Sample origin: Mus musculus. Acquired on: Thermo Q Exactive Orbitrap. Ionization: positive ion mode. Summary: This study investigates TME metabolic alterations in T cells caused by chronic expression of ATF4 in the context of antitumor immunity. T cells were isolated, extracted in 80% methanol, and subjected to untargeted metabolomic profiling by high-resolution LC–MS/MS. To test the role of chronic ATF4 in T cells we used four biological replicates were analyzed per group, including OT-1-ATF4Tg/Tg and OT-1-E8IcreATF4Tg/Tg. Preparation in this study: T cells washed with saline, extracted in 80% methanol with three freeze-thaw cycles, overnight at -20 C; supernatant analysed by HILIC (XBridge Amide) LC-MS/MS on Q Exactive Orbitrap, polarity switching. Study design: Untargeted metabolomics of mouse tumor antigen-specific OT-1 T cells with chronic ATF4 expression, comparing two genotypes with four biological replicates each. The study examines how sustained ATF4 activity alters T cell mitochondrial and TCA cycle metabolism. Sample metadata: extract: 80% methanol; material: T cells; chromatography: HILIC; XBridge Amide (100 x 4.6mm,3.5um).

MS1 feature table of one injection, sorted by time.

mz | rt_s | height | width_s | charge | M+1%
274.9591 | 663 | 6.6e4 | 7 | - | -
361.1824 | 663 | 5.9e4 | 15 | - | -
245.1130 | 663 | 5.1e4 | 13 | - | -
128.9537 | 663 | 4.9e4 | 17 | - | -
222.1123 | 663 | 4.9e4 | 100 | - | -
135.0028 | 663 | 3.7e4 | 53 | - | -
181.1081 | 663 | 3.0e4 | 47 | - | -
111.0916 | 663 | 3.0e4 | 58 | - | -
146.1288 | 663 | 2.8e4 | 47 | - | -
118.0947 | 663 | 2.7e4 | 40 | - | -
147.0550 | 663 | 2.7e4 | 12 | - | -
235.0922 | 663 | 2.5e4 | 15 | - | -
113.0344 | 663 | 2.4e4 | 23 | - | -
257.9325 | 665 | 1.2e5 | 8 | - | -
62.9819 | 665 | 2.9e4 | 35 | - | -
170.0923 | 665 | 2.7e4 | 23 | - | -
132.0850 | 667 | 1.6e5 | 7 | - | -
132.1428 | 667 | 4.9e4 | 53 | - | -
178.0609 | 667 | 2.4e4 | 27 | - | -
144.9272 | 668 | 1.9e5 | 15 | - | -
137.0647 | 668 | 4.1e4 | 52 | - | -
98.9188 | 668 | 3.9e4 | 18 | - | -
158.9219 | 668 | 2.9e4 | 13 | - | -
114.1276 | 668 | 2.4e4 | 8 | - | -
123.0999 | 668 | 2.3e4 | 12 | - | -
178.1224 | 670 | 1.2e5 | 125 | - | -
166.0935 | 670 | 5.4e4 | 28 | - | -
153.0659 | 670 | 3.4e4 | 70 | - | -
308.7903 | 670 | 2.8e4 | 8 | - | -
85.0760 | 670 | 2.5e4 | 18 | - | -
360.1494 | 672 | 3.7e4 | 13 | - | -
96.9277 | 673 | 2.3e5 | 8 | - | -
132.1195 | 673 | 1.6e5 | 25 | - | -
132.1135 | 673 | 9.2e4 | 48 | - | -
203.2229 | 677 | 4.3e5 | 33 | - | -
196.8682 | 677 | 1.8e5 | 18 | - | -
118.0823 | 677 | 1.5e5 | 32 | - | -
136.9445 | 677 | 1.3e5 | 20 | - | -
147.1619 | 677 | 8.3e4 | 62 | - | -
334.7799 | 677 | 3.8e4 | 8 | - | -
199.9390 | 677 | 2.8e4 | 12 | - | -
79.9872 | 678 | 8.8e4 | 22 | - | -
615.1524 | 678 | 6.1e4 | 13 | - | -
232.8414 | 678 | 5.5e4 | 17 | - | -
220.9012 | 678 | 3.7e4 | 10 | - | -
151.9509 | 678 | 3.6e4 | 12 | - | -
350.7633 | 678 | 3.2e4 | 10 | - | -
112.0757 | 678 | 3.1e4 | 17 | - | -
252.8052 | 678 | 2.8e4 | 10 | - | -
278.8294 | 678 | 2.8e4 | 15 | - | -
208.0135 | 680 | 5.9e5 | 17 | 1 | 8
196.9612 | 680 | 4.4e5 | 18 | - | -
96.9277 | 680 | 4.2e5 | 13 | - | -
114.8926 | 680 | 2.7e5 | 20 | - | -
395.4100 | 680 | 2.6e5 | 20 | 1 | 30
133.0991 | 680 | 2.6e5 | 50 | - | -
214.8405 | 680 | 2.5e5 | 10 | - | -
136.9456 | 680 | 2.1e5 | 18 | - | -
268.8085 | 680 | 1.8e5 | 13 | - | -
414.2146 | 680 | 1.7e5 | 13 | - | -
140.9360 | 680 | 1.6e5 | 17 | - | -
176.8839 | 680 | 1.5e5 | 13 | - | -
158.9123 | 680 | 1.5e5 | 15 | - | -
238.9132 | 680 | 1.4e5 | 13 | - | -
276.8312 | 680 | 1.3e5 | 15 | - | -
118.0824 | 680 | 1.1e5 | 12 | - | -
122.9243 | 680 | 1.1e5 | 17 | - | -
210.8725 | 680 | 1.1e5 | 13 | - | -
156.1494 | 680 | 1.1e5 | 17 | - | -
205.9614 | 680 | 9.9e4 | 17 | - | -
238.8756 | 680 | 8.3e4 | 18 | - | -
305.9901 | 680 | 8.1e4 | 12 | - | -
312.8075 | 680 | 6.5e4 | 13 | - | -
308.8491 | 680 | 6.5e4 | 13 | - | -
208.9976 | 680 | 6.5e4 | 17 | - | -
136.9317 | 680 | 6.0e4 | 17 | - | -
310.8091 | 680 | 5.9e4 | 8 | - | -
136.9578 | 680 | 5.9e4 | 15 | - | -
312.7981 | 680 | 5.8e4 | 10 | - | -
350.7535 | 680 | 5.7e4 | 7 | - | -
180.8715 | 680 | 5.6e4 | 15 | - | -
294.8450 | 680 | 5.5e4 | 12 | - | -
286.7743 | 680 | 5.3e4 | 10 | - | -
348.7649 | 680 | 5.2e4 | 8 | - | -
170.8594 | 680 | 4.7e4 | 18 | - | -
284.2692 | 680 | 4.6e4 | 18 | - | -
195.9960 | 680 | 4.5e4 | 15 | - | -
241.9978 | 680 | 4.4e4 | 15 | - | -
257.2334 | 680 | 4.3e4 | 43 | - | -
310.8471 | 680 | 3.8e4 | 8 | - | -
198.8663 | 680 | 3.8e4 | 8 | - | -
288.7718 | 680 | 3.2e4 | 13 | - | -
412.7535 | 680 | 2.9e4 | 7 | - | -
138.9193 | 682 | 6.8e5 | 18 | - | -
132.0969 | 682 | 5.6e5 | 31 | - | -
193.9979 | 682 | 2.6e5 | 17 | - | -
290.8832 | 682 | 2.2e5 | 13 | - | -
264.9275 | 682 | 2.0e5 | 13 | - | -
334.8730 | 682 | 1.7e5 | 13 | - | -
206.9819 | 682 | 1.5e5 | 17 | - | -
430.8706 | 682 | 1.2e5 | 12 | - | -
310.8188 | 682 | 1.2e5 | 8 | - | -
274.8521 | 682 | 1.2e5 | 13 | - | -
338.8314 | 682 | 1.1e5 | 17 | - | -
140.9173 | 682 | 1.1e5 | 18 | - | -
168.8620 | 682 | 1.0e5 | 18 | - | -
265.1115 | 682 | 1.0e5 | 15 | - | -
372.8288 | 682 | 9.2e4 | 12 | - | -
212.8514 | 682 | 8.3e4 | 18 | - | -
336.8520 | 682 | 7.9e4 | 15 | - | -
252.8343 | 682 | 7.3e4 | 13 | - | -
250.8076 | 682 | 5.9e4 | 18 | - | -
213.2071 | 682 | 5.7e4 | 38 | - | -
438.7875 | 682 | 5.4e4 | 13 | - | -
292.8817 | 682 | 5.2e4 | 10 | - | -
376.7874 | 682 | 5.2e4 | 15 | - | -
336.8708 | 682 | 5.2e4 | 12 | - | -
270.8065 | 682 | 4.9e4 | 10 | - | -
432.8681 | 682 | 4.4e4 | 10 | - | -
362.9040 | 682 | 4.2e4 | 13 | - | -
109.9167 | 682 | 4.1e4 | 13 | - | -
116.8908 | 682 | 4.0e4 | 17 | - | -
314.7869 | 682 | 3.4e4 | 8 | - | -
237.9786 | 682 | 3.3e4 | 17 | - | -
125.0426 | 682 | 3.2e4 | 8 | - | -
277.1044 | 682 | 2.9e4 | 18 | - | -
136.9345 | 683 | 2.0e5 | 15 | - | -
75.0553 | 683 | 8.3e4 | 376 | - | -
132.1154 | 683 | 7.9e4 | 20 | - | -
198.9593 | 683 | 6.5e4 | 15 | - | -
165.9666 | 683 | 5.6e4 | 17 | - | -
204.2261 | 683 | 4.8e4 | 25 | - | -
164.9350 | 683 | 4.4e4 | 17 | - | -
136.9507 | 683 | 3.9e4 | 15 | - | -
152.9351 | 683 | 3.9e4 | 10 | - | -
123.9200 | 683 | 3.6e4 | 10 | - | -
340.8294 | 683 | 2.9e4 | 10 | - | -
314.8052 | 683 | 2.8e4 | 13 | - | -
702.0700 | 685 | 2.6e5 | 12 | 1 | 26
174.8957 | 685 | 1.4e5 | 22 | - | -
423.9815 | 685 | 5.1e4 | 12 | - | -
77.9264 | 685 | 4.5e4 | 12 | - | -
374.8076 | 685 | 4.0e4 | 13 | - | -
163.0268 | 685 | 2.7e4 | 20 | - | -
386.0258 | 687 | 1.2e5 | 15 | - | -
740.0266 | 687 | 9.7e4 | 10 | - | -
83.0627 | 687 | 6.1e4 | 22 | - | -
233.0782 | 687 | 5.9e4 | 23 | - | -
80.9868 | 687 | 5.5e4 | 17 | - | -
180.1592 | 687 | 5.3e4 | 288 | - | -
260.8573 | 687 | 4.0e4 | 22 | - | -
322.8575 | 687 | 3.6e4 | 20 | - | -
274.9093 | 688 | 2.7e5 | 8 | - | -
358.2517 | 688 | 1.7e5 | 17 | - | -
605.0179 | 688 | 1.7e5 | 8 | - | -
414.8969 | 688 | 1.3e5 | 13 | - | -
318.8990 | 688 | 1.1e5 | 10 | - | -
132.1206 | 688 | 1.0e5 | 17 | - | -
79.9920 | 688 | 9.7e4 | 22 | - | -
216.8677 | 688 | 7.8e4 | 8 | - | -
356.8548 | 688 | 5.8e4 | 15 | - | -
245.1281 | 688 | 5.8e4 | 70 | - | -
320.8779 | 688 | 4.4e4 | 10 | - | -
308.2176 | 688 | 4.4e4 | 10 | - | -
405.0080 | 688 | 4.4e4 | 8 | - | -
358.8340 | 688 | 3.8e4 | 15 | - | -
584.0878 | 690 | 4.2e5 | 12 | 1 | 18
348.0697 | 690 | 3.9e5 | 18 | 1 | 14
162.8993 | 690 | 3.2e5 | 8 | - | -
156.0420 | 690 | 2.8e5 | 17 | - | -
248.9535 | 690 | 1.7e5 | 7 | - | -
340.8809 | 690 | 1.3e5 | 7 | - | -
335.0733 | 690 | 1.2e5 | 10 | - | -
194.8987 | 690 | 6.9e4 | 8 | - | -
180.9872 | 692 | 6.2e5 | 13 | - | -
122.9455 | 692 | 5.5e5 | 12 | - | -
324.9069 | 692 | 4.7e5 | 8 | - | -
258.9355 | 692 | 4.4e5 | 8 | - | -
192.0396 | 692 | 4.3e5 | 15 | - | -
398.9227 | 692 | 3.9e5 | 8 | - | -
96.9218 | 692 | 3.2e5 | 12 | - | -
686.0961 | 692 | 2.8e5 | 8 | - | -
589.0436 | 692 | 2.2e5 | 7 | - | -
178.0239 | 692 | 2.1e5 | 15 | - | -
480.9260 | 692 | 1.6e5 | 8 | - | -
302.9253 | 692 | 1.6e5 | 7 | - | -
288.9304 | 692 | 1.1e5 | 7 | - | -
98.9188 | 692 | 1.0e5 | 8 | - | -
191.0079 | 692 | 9.0e4 | 8 | - | -
276.9011 | 692 | 8.8e4 | 7 | - | -
80.9538 | 692 | 8.1e4 | 8 | - | -
182.9854 | 692 | 5.8e4 | 7 | - | -
161.9926 | 693 | 5.9e5 | 18 | - | -
464.9521 | 693 | 5.0e5 | 10 | - | -
232.9796 | 693 | 3.8e5 | 20 | - | -
226.9303 | 693 | 2.5e5 | 10 | - | -
146.9254 | 693 | 2.3e5 | 12 | - | -
178.9248 | 693 | 2.1e5 | 10 | - | -
310.9124 | 693 | 1.8e5 | 10 | - | -
266.9228 | 693 | 1.6e5 | 20 | - | -
708.0788 | 693 | 1.2e5 | 7 | - | -
611.0245 | 693 | 1.0e5 | 7 | - | -
562.9289 | 693 | 7.7e4 | 8 | - | -
284.8888 | 693 | 7.6e4 | 7 | - | -
450.9576 | 695 | 2.1e5 | 16 | - | -
370.0516 | 695 | 1.7e5 | 21 | - | -
152.9749 | 695 | 1.3e5 | 13 | - | -
132.0977 | 697 | 5.8e5 | 20 | - | -
286.9514 | 697 | 4.1e5 | 21 | - | -
260.9280 | 697 | 3.8e5 | 16 | - | -
546.9552 | 697 | 3.2e5 | 13 | - | -
636.9447 | 697 | 3.2e5 | 20 | - | -
718.9463 | 697 | 2.9e5 | 10 | - | -
554.9419 | 697 | 2.5e5 | 26 | - | -
628.9573 | 697 | 2.4e5 | 33 | - | -
532.9605 | 697 | 2.4e5 | 30 | - | -
274.0426 | 697 | 2.1e5 | 10 | - | -
472.9395 | 697 | 2.0e5 | 13 | - | -
396.9855 | 697 | 1.7e5 | 20 | - | -
270.9570 | 697 | 1.7e5 | 16 | - | -
105.0382 | 697 | 1.6e5 | 16 | - | -
342.9305 | 697 | 1.5e5 | 33 | - | -
262.9250 | 697 | 1.4e5 | 13 | - | -
392.0326 | 697 | 1.2e5 | 16 | - | -
352.9593 | 697 | 1.2e5 | 8 | - | -
153.1023 | 697 | 1.2e5 | 25 | - | -
614.9615 | 697 | 1.1e5 | 16 | - | -
244.9597 | 697 | 8.7e4 | 13 | - | -
260.0271 | 697 | 8.6e4 | 10 | - | -
392.9153 | 697 | 8.6e4 | 7 | - | -
506.9365 | 697 | 8.5e4 | 11 | - | -
379.0371 | 697 | 7.1e4 | 7 | - | -
390.9363 | 698 | 4.9e5 | 28 | - | -
314.9825 | 698 | 3.6e5 | 26 | - | -
146.0246 | 698 | 2.1e5 | 8 | - | -
186.9748 | 698 | 1.7e5 | 26 | - | -
187.0226 | 698 | 1.6e5 | 11 | - | -
478.9885 | 698 | 1.5e5 | 11 | - | -
583.9628 | 698 | 1.2e5 | 11 | - | -
465.9548 | 698 | 7.2e4 | 8 | - | -
424.9334 | 698 | 6.8e4 | 11 | - | -
342.0298 | 698 | 5.7e4 | 8 | - | -
121.9744 | 700 | 3.1e5 | 41 | - | -
858.9904 | 700 | 2.3e5 | 20 | - | -
123.9714 | 700 | 1.3e5 | 13 | - | -
310.9312 | 700 | 1.2e5 | 7 | - | -
207.1127 | 700 | 1.0e5 | 26 | - | -
80.9479 | 701 | 6.9e5 | 43 | - | -
613.9868 | 701 | 1.6e5 | 23 | - | -
535.4768 | 701 | 1.4e5 | 29 | - | -
658.4791 | 701 | 1.0e5 | 11 | - | -
776.9880 | 703 | 3.8e5 | 36 | - | -
450.9766 | 703 | 2.4e5 | 34 | - | -
82.9449 | 703 | 2.2e5 | 46 | - | -
576.4776 | 703 | 2.1e5 | 49 | - | -
532.9808 | 703 | 1.8e5 | 20 | - | -
751.9595 | 703 | 1.5e5 | 16 | - | -
792.9617 | 703 | 1.2e5 | 31 | - | -
356.0451 | 703 | 8.9e4 | 18 | - | -
833.9648 | 703 | 8.1e4 | 11 | - | -
309.9365 | 703 | 7.2e4 | 11 | - | -
268.9152 | 705 | 2.0e5 | 31 | - | -
203.9775 | 705 | 1.8e5 | 41 | - | -
202.9433 | 705 | 1.6e5 | 43 | - | -
132.1191 | 705 | 8.5e4 | 13 | - | -
174.0137 | 706 | 2.9e5 | 46 | - | -
256.0169 | 706 | 2.0e5 | 20 | - | -
246.9332 | 706 | 1.5e5 | 28 | - | -
432.9792 | 706 | 1.3e5 | 8 | - | -
147.0159 | 708 | 2.7e5 | 67 | - | -
146.0113 | 708 | 1.6e5 | 21 | - | -
284.9930 | 708 | 1.6e5 | 46 | - | -
339.0401 | 708 | 1.6e5 | 51 | - | -
882.9515 | 708 | 1.2e5 | 18 | - | -
341.0560 | 708 | 9.9e4 | 11 | - | -
104.9881 | 710 | 7.0e5 | 33 | - | -
104.9874 | 710 | 4.3e5 | 23 | - | -
64.0132 | 710 | 3.3e5 | 7 | - | -
104.9863 | 710 | 2.8e5 | 29 | - | -
148.0230 | 710 | 2.3e5 | 74 | - | -
105.0038 | 710 | 1.8e5 | 29 | - | -
800.9497 | 710 | 1.8e5 | 38 | - | -
328.9359 | 710 | 1.7e5 | 29 | - | -
216.0218 | 710 | 1.6e5 | 39 | - | -
215.0403 | 710 | 1.5e5 | 34 | - | -
292.0527 | 710 | 1.5e5 | 16 | - | -
746.9990 | 710 | 1.4e5 | 11 | - | -
350.9186 | 710 | 1.1e5 | 16 | - | -
300.9880 | 710 | 1.0e5 | 16 | - | -
682.9691 | 710 | 9.9e4 | 13 | - | -
156.0768 | 710 | 8.5e4 | 11 | - | -
575.9762 | 711 | 5.0e5 | 34 | - | -
186.9638 | 711 | 2.5e5 | 8 | - | -
338.0197 | 711 | 1.6e5 | 36 | - | -
104.9635 | 711 | 9.8e4 | 8 | - | -
185.1650 | 713 | 2.7e5 | 23 | - | -
132.9872 | 713 | 1.7e5 | 56 | - | -
673.9515 | 713 | 1.6e5 | 13 | - | -
187.0172 | 713 | 1.5e5 | 13 | - | -
404.9728 | 713 | 1.3e5 | 25 | - | -
256.9986 | 713 | 1.3e5 | 43 | - | -
62.0602 | 713 | 1.0e5 | 200 | - | -
144.9848 | 716 | 3.9e5 | 43 | - | -
134.0188 | 716 | 3.4e5 | 75 | - | -
739.9815 | 716 | 2.1e5 | 64 | - | -
160.0345 | 716 | 1.2e5 | 47 | - | -
246.9508 | 718 | 5.9e5 | 64 | - | -
210.9566 | 718 | 5.6e5 | 59 | - | -
616.9765 | 718 | 3.8e5 | 23 | - | -
736.9703 | 718 | 2.5e5 | 59 | - | -
203.0769 | 718 | 1.7e5 | 74 | - | -
216.0607 | 718 | 1.6e5 | 16 | - | -
64.0096 | 718 | 1.5e5 | 49 | - | -
194.0218 | 718 | 1.1e5 | 20 | - | -
75.0553 | 718 | 1.0e5 | 11 | - | -
174.9953 | 718 | 8.0e4 | 28 | - | -
580.4713 | 719 | 3.8e5 | 54 | - | -
186.9662 | 719 | 3.4e5 | 56 | - | -
228.9835 | 719 | 3.2e5 | 66 | - | -
531.9849 | 719 | 3.2e5 | 36 | - | -
657.9785 | 719 | 3.0e5 | 29 | - | -
218.0093 | 719 | 2.4e5 | 34 | - | -
268.9498 | 719 | 2.2e5 | 54 | - | -
755.9544 | 719 | 1.8e5 | 64 | - | -
350.9658 | 719 | 1.7e5 | 8 | - | -
492.9426 | 719 | 1.6e5 | 26 | - | -
298.0250 | 719 | 1.5e5 | 21 | - | -
669.9581 | 719 | 1.3e5 | 36 | - | -
496.9579 | 719 | 1.2e5 | 20 | - | -
541.9936 | 719 | 1.1e5 | 21 | - | -
145.9988 | 719 | 8.2e4 | 11 | - | -
186.9778 | 721 | 3.1e5 | 44 | - | -
187.0141 | 721 | 2.4e5 | 13 | - | -
341.0752 | 721 | 1.5e5 | 36 | - | -
156.9847 | 721 | 1.3e5 | 18 | - | -
644.9307 | 721 | 1.2e5 | 16 | - | -
91.9718 | 721 | 9.2e4 | 15 | - | -
694.9857 | 723 | 5.3e5 | 46 | - | -
186.9811 | 723 | 4.0e5 | 38 | - | -
175.0341 | 723 | 3.8e5 | 41 | - | -
90.9766 | 723 | 3.6e5 | 77 | - | -
146.0248 | 723 | 3.2e5 | 26 | - | -
247.0164 | 723 | 2.8e5 | 70 | - | -
410.9565 | 723 | 2.7e5 | 36 | - | -
300.9879 | 723 | 1.3e5 | 15 | - | -
395.4102 | 723 | 1.2e5 | 18 | - | -
686.9977 | 723 | 1.1e5 | 18 | - | -
64.0138 | 724 | 5.3e5 | 8 | - | -
146.0128 | 724 | 3.7e5 | 33 | - | -
177.0498 | 724 | 3.1e5 | 64 | - | -
493.9825 | 724 | 1.8e5 | 15 | - | -
681.9937 | 724 | 1.7e5 | 62 | - | -
682.9693 | 724 | 1.4e5 | 21 | - | -
269.0221 | 726 | 2.6e5 | 31 | - | -
710.9598 | 726 | 2.5e5 | 7 | - | -
120.9873 | 726 | 2.1e5 | 15 | - | -
746.9993 | 726 | 1.6e5 | 15 | - | -
132.0032 | 726 | 1.4e5 | 31 | - | -
272.9817 | 726 | 1.1e5 | 15 | - | -
351.0191 | 728 | 5.2e5 | 49 | - | -
352.9806 | 728 | 4.8e5 | 20 | - | -
136.0063 | 728 | 3.8e5 | 72 | - | -
390.9939 | 728 | 3.6e5 | 56 | - | -
433.0290 | 728 | 3.1e5 | 61 | - | -
210.0502 | 728 | 2.4e5 | 74 | - | -
868.9559 | 728 | 2.0e5 | 34 | - | -
472.0008 | 728 | 1.9e5 | 18 | - | -
492.9602 | 728 | 1.7e5 | 57 | - | -
837.9554 | 728 | 1.6e5 | 21 | - | -
195.1229 | 728 | 1.2e5 | 44 | - | -
490.9632 | 729 | 5.3e5 | 70 | - | -
146.0128 | 729 | 3.7e5 | 23 | - | -
187.0112 | 729 | 3.7e5 | 48 | - | -
105.0456 | 729 | 3.5e5 | 30 | - | -
300.0120 | 729 | 3.4e5 | 47 | - | -
328.9536 | 729 | 3.3e5 | 64 | - | -
572.9654 | 729 | 3.1e5 | 72 | - | -
177.0692 | 729 | 2.4e5 | 54 | - | -
428.0364 | 729 | 1.8e5 | 11 | - | -
721.0173 | 729 | 1.5e5 | 18 | - | -
70.0652 | 729 | 1.3e5 | 25 | - | -
423.0781 | 729 | 1.1e5 | 11 | - | -
68.9957 | 729 | 1.0e5 | 18 | - | -
217.0921 | 731 | 4.0e5 | 69 | - | -
354.0088 | 731 | 2.0e5 | 52 | - | -
569.4794 | 731 | 2.0e5 | 25 | - | -
149.0184 | 731 | 1.7e5 | 43 | - | -
163.0534 | 731 | 1.5e5 | 41 | - | -
829.0037 | 731 | 1.3e5 | 15 | - | -
699.4809 | 731 | 1.1e5 | 15 | - | -
632.9503 | 733 | 2.8e5 | 18 | - | -
186.9681 | 733 | 2.6e5 | 15 | - | -
164.0293 | 733 | 2.0e5 | 70 | - | -
130.9577 | 733 | 1.5e5 | 41 | - | -
164.9299 | 733 | 1.3e5 | 20 | - | -
138.0128 | 733 | 9.9e4 | 31 | - | -
105.0459 | 734 | 3.3e5 | 44 | - | -
88.1121 | 734 | 1.2e5 | 36 | - | -
269.0178 | 736 | 5.0e5 | 29 | - | -
322.9699 | 736 | 2.4e5 | 51 | - | -
